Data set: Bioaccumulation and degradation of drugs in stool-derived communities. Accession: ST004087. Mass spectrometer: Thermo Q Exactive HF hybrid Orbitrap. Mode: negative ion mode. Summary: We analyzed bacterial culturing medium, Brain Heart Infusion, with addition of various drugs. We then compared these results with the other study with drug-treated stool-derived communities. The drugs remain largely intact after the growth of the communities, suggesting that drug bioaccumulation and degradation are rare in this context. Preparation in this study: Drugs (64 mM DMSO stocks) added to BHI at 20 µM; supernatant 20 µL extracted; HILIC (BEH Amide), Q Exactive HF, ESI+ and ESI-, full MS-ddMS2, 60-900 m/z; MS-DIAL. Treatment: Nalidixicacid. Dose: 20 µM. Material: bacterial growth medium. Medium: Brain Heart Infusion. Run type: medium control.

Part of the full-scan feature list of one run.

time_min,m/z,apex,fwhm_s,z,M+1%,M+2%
1.88,263.058,1.3e5,10,-,-,-
1.88,437.157,1.7e5,4,-,-,-
1.89,191.001,1.0e6,4,1,7,-
1.89,124.062,8.5e5,3,-,-,-
1.89,164.057,6.8e5,3,-,-,-
1.89,455.167,1.5e5,4,-,-,-
1.89,376.224,1.5e5,4,-,-,-
1.89,366.131,1.4e5,2,-,-,-
1.90,356.256,1.2e6,3,1,18,-
1.90,389.097,5.5e5,3,1,18,-
1.90,551.216,4.7e5,2,1,42,-
1.90,209.049,4.2e5,3,-,-,-
1.90,348.133,3.9e5,4,1,21,36
1.90,519.210,3.8e5,3,-,-,-
1.90,174.077,3.8e5,11,-,-,-
1.90,375.152,3.7e5,3,-,-,-
1.90,566.227,1.7e5,2,-,-,-
1.90,326.091,1.4e5,2,-,-,-
1.90,68.777,1.3e5,3,-,-,-
1.90,336.120,1.3e6,3,1,13,-
1.90,231.044,9.0e5,11,1,11,-
1.90,389.157,7.4e5,5,-,-,-
1.90,588.269,6.3e5,3,1,30,-
1.90,426.150,5.9e5,4,1,17,-
1.90,265.065,2.3e5,5,-,-,-
1.90,566.284,2.2e5,4,-,-,-
1.90,584.367,2.1e5,3,-,-,-
1.91,427.138,8.9e5,2,-,-,-
1.91,518.226,5.4e5,3,1,23,-
1.91,271.145,4.3e5,3,-,-,-
1.91,313.079,1.7e5,3,-,-,-
1.91,514.198,1.7e5,3,-,-,-
1.91,625.321,1.3e5,3,-,-,-
1.91,226.145,1.3e5,5,-,-,-
1.92,152.023,7.1e5,3,-,-,-
1.92,296.956,2.8e5,3,-,-,-
1.92,325.081,2.1e5,5,-,-,-
1.92,214.022,1.9e5,3,-,-,-
1.92,370.198,1.7e5,5,-,-,-
1.93,201.034,1.5e6,4,1,10,7
1.93,265.019,1.1e6,3,1,7,-
1.93,172.097,5.9e5,4,-,-,-
1.93,353.068,4.6e5,2,-,-,-
1.93,441.199,4.1e5,3,1,24,-
1.93,132.056,3.7e5,4,-,-,-
1.93,303.060,3.7e5,2,-,-,-
1.93,505.267,3.6e5,3,-,-,-
1.93,82.953,3.0e5,10,-,-,-
1.93,108.019,2.7e5,3,-,-,-
1.93,477.197,2.6e5,3,-,-,-
1.93,487.241,1.5e5,3,-,-,-
1.93,361.162,9.1e5,5,1,15,26
1.93,429.145,7.3e5,3,1,19,-
1.93,228.101,6.9e5,4,-,-,-
1.93,466.148,5.6e5,3,-,-,-
1.93,157.036,5.5e5,3,-,-,-
1.93,327.029,4.2e5,4,-,-,-
1.93,404.183,2.7e5,4,-,-,-
1.93,113.806,2.4e5,3,-,-,-
1.93,385.148,2.4e5,3,-,-,-
1.93,552.199,2.4e5,3,-,-,-
1.93,295.091,2.3e5,6,-,-,-
1.93,285.084,2.2e5,4,-,-,-
1.93,136.991,2.0e5,8,-,-,-
1.93,271.111,1.9e5,4,-,-,-
1.93,267.010,1.9e5,3,-,-,-
1.93,194.012,1.8e5,5,-,-,-
1.93,232.083,1.7e5,4,-,-,-
1.93,430.183,1.6e5,4,-,-,-
1.93,232.119,1.5e5,4,-,-,-
1.93,248.080,1.4e5,4,-,-,-
1.93,737.246,1.4e5,3,-,-,-
1.93,498.290,1.3e5,3,-,-,-
1.94,152.986,1.2e6,3,-,-,-
1.94,263.081,1.2e6,5,1,16,31
1.94,472.194,6.9e5,3,1,23,-
1.94,175.024,4.9e5,9,-,-,-
1.94,425.205,3.3e5,4,-,-,-
1.94,311.065,3.3e5,5,-,-,-
1.94,211.028,3.2e5,17,-,-,-
1.94,113.803,3.0e5,3,-,-,-
1.94,124.040,2.7e5,29,-,-,-
1.94,416.204,2.7e5,4,-,-,-
1.94,167.001,2.1e5,15,-,-,-
1.94,303.120,2.1e5,5,-,-,-
1.94,204.070,1.9e5,3,-,-,-
1.94,228.068,1.8e5,5,-,-,-
1.94,402.152,1.7e5,4,-,-,-
1.94,180.033,1.5e5,3,-,-,-
1.94,299.016,1.5e5,8,-,-,-
1.94,273.109,1.5e5,3,-,-,-
1.94,352.152,1.4e5,5,-,-,-
1.94,473.278,1.3e5,5,-,-,-
1.94,72.992,1.3e5,12,-,-,-
1.94,414.038,1.3e5,5,-,-,-
1.95,116.071,1.1e6,6,-,-,-
1.95,293.115,6.0e5,3,1,16,-
1.95,200.092,5.5e5,8,1,14,-
1.95,629.237,5.3e5,2,1,42,-
1.95,373.034,3.8e5,6,-,-,-
1.95,174.040,3.7e5,13,-,-,-
1.95,386.157,2.9e5,5,-,-,-
1.95,521.226,2.7e5,3,-,-,-
1.95,103.003,1.4e5,10,-,-,-
1.95,228.168,1.3e5,4,-,-,-
1.95,328.115,1.3e5,4,-,-,-
1.95,89.023,1.4e6,3,-,-,-
1.95,61.987,5.9e5,9,-,-,-
1.95,429.200,4.6e5,3,-,-,-
1.95,315.081,2.6e5,4,-,-,-
1.95,572.273,2.4e5,2,1,34,-
1.95,602.321,2.3e5,4,-,-,-
1.95,390.240,2.3e5,3,-,-,-
1.95,494.179,2.2e5,3,-,-,-
1.95,350.091,1.5e5,2,-,-,-
1.95,149.045,1.5e5,7,-,-,-
1.95,426.236,1.5e5,3,-,-,-
1.95,351.093,1.4e5,5,-,-,-
1.95,377.110,1.3e5,2,-,-,-
1.96,201.088,1.2e6,5,1,10,-
1.96,188.092,6.7e5,8,-,-,-
1.96,154.980,4.5e5,5,-,-,-
1.96,570.351,3.6e5,4,-,-,-
1.96,113.024,3.5e5,3,-,-,-
1.96,252.948,2.6e5,4,-,-,-
1.96,173.072,2.1e5,2,-,-,-
1.97,323.092,2.1e5,3,-,-,-
1.97,181.098,1.5e5,3,-,-,-
1.98,290.071,3.3e5,3,-,-,-
1.98,311.140,3.1e5,3,-,-,-
1.98,381.152,1.5e5,3,-,-,-
1.98,255.072,1.4e6,3,-,-,-
1.98,313.114,8.0e5,5,-,-,-
1.98,94.980,7.9e5,2,-,-,-
1.98,143.034,2.2e5,6,-,-,-
1.98,185.056,2.2e5,6,-,-,-
1.98,271.130,1.8e5,4,-,-,-
1.98,275.059,1.7e5,6,-,-,-
1.98,187.018,1.5e5,4,-,-,-
1.98,182.068,1.4e5,3,-,-,-
1.99,158.045,1.2e6,4,1,4,-
1.99,477.247,4.3e5,3,-,-,-
1.99,283.120,3.4e5,2,-,-,-
1.99,325.151,3.3e5,2,-,-,-
1.99,114.055,3.0e5,4,-,-,-
1.99,439.293,2.3e5,4,-,-,-
1.99,198.077,2.3e5,3,-,-,-
1.99,522.304,2.2e5,3,1,26,-
1.99,163.061,1.7e5,4,-,-,-
2.00,338.110,7.6e5,3,1,16,-
2.00,285.113,3.9e5,2,-,-,-
2.00,363.129,3.4e5,2,-,-,-
2.00,250.133,2.8e5,2,-,-,-
2.00,296.100,2.2e5,3,-,-,-
2.00,404.171,2.1e5,2,-,-,-
2.00,98.035,2.0e5,2,-,-,-
2.00,169.098,2.0e5,2,-,-,-
2.00,312.132,1.9e5,2,-,-,-
2.00,62.284,1.8e5,2,-,-,-
2.00,349.060,1.7e5,2,-,-,-
2.00,62.283,1.6e5,3,-,-,-
2.00,123.056,1.4e5,5,-,-,-
2.00,287.110,1.4e5,2,-,-,-
2.00,94.980,1.1e6,2,-,-,-
2.00,241.083,1.1e6,3,1,15,-
2.00,225.061,1.0e6,7,-,-,-
2.00,184.072,8.7e5,3,1,8,-
2.00,61.987,6.5e5,3,-,-,-
2.00,202.072,5.6e5,14,-,-,-
2.00,298.130,5.1e5,3,-,-,-
2.00,368.194,4.4e5,2,-,-,-
2.00,219.077,3.6e5,4,-,-,-
2.00,213.034,3.6e5,5,-,-,-
2.00,71.013,3.5e5,6,-,-,-
2.00,414.200,3.5e5,2,-,-,-
2.00,456.233,3.5e5,3,1,29,-
2.00,388.209,2.9e5,3,-,-,-
2.00,378.217,2.5e5,4,-,-,-
2.00,131.034,2.4e5,9,-,-,-
2.00,493.315,2.4e5,3,1,48,-
2.00,275.071,2.4e5,4,-,-,-
2.00,275.045,2.3e5,3,-,-,-
2.00,393.098,2.0e5,3,-,-,-
2.00,271.145,1.7e5,3,-,-,-
2.00,405.235,1.6e5,3,-,-,-
2.00,431.193,1.5e5,5,-,-,-
2.00,366.109,1.4e5,5,-,-,-
2.01,367.105,5.2e5,4,1,13,-
2.01,242.052,5.1e5,7,-,-,-
2.01,530.239,2.5e5,3,1,30,27
2.01,248.023,2.3e5,6,-,-,-
2.01,411.108,2.1e5,3,-,-,-
2.01,468.246,1.9e5,4,-,-,-
2.01,590.251,1.8e5,2,-,-,-
2.01,557.258,1.4e5,3,-,-,-
2.01,399.225,1.4e5,3,-,-,-
2.01,258.052,1.4e5,3,-,-,-
2.01,494.463,1.3e5,3,-,-,-
2.02,306.157,7.7e5,2,1,18,-
2.02,625.303,4.9e5,2,1,35,-
